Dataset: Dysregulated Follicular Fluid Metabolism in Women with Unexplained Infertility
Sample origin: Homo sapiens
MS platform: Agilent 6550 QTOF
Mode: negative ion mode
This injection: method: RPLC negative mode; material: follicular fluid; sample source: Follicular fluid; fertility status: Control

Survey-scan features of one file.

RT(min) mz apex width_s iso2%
3.89 382.9911 4.1e2 24 -
3.89 236.8937 3.5e2 11 -
3.94 154.9882 7.8e2 46 -
3.94 289.0014 7.6e2 10 -
3.94 227.0301 7.3e2 19 -
3.94 294.9750 5.9e2 22 -
3.94 354.1537 4.4e2 37 -
3.94 292.9729 4.3e2 16 -
3.95 182.9499 6.4e2 80 -
3.95 203.0775 5.0e2 41 -
3.95 328.9884 4.9e2 19 -
3.97 385.1564 9.9e2 22 -
3.97 140.9134 7.9e2 110 -
3.97 258.9936 5.3e2 16 -
3.97 280.9311 5.0e2 19 -
3.97 144.0610 4.4e2 8 -
3.97 190.8853 4.2e2 12 -
3.97 384.9854 3.4e2 12 -
3.99 259.8088 3.1e3 230 -
3.99 353.1509 1.7e3 59 -
3.99 258.9159 6.6e2 55 -
3.99 218.8119 5.9e2 21 -
3.99 193.0818 5.7e2 28 -
3.99 261.8078 5.2e2 50 -
3.99 335.1031 3.1e2 12 -
4.00 222.8375 1.0e3 17 -
4.00 353.0363 8.2e2 10 -
4.00 234.9260 7.7e2 30 -
4.00 324.9847 7.4e2 23 -
4.00 170.9836 6.6e2 105 -
4.00 178.9880 6.4e2 33 -
4.00 143.8629 6.0e2 53 -
4.00 260.7799 6.0e2 26 -
4.00 336.9820 5.6e2 17 -
4.00 253.0074 4.3e2 11 -
4.00 303.0422 3.7e2 20 -
4.00 263.1219 3.1e2 16 -
4.04 180.9808 1.0e3 37 -
4.04 290.9986 8.6e2 20 -
4.04 172.9533 7.9e2 144 -
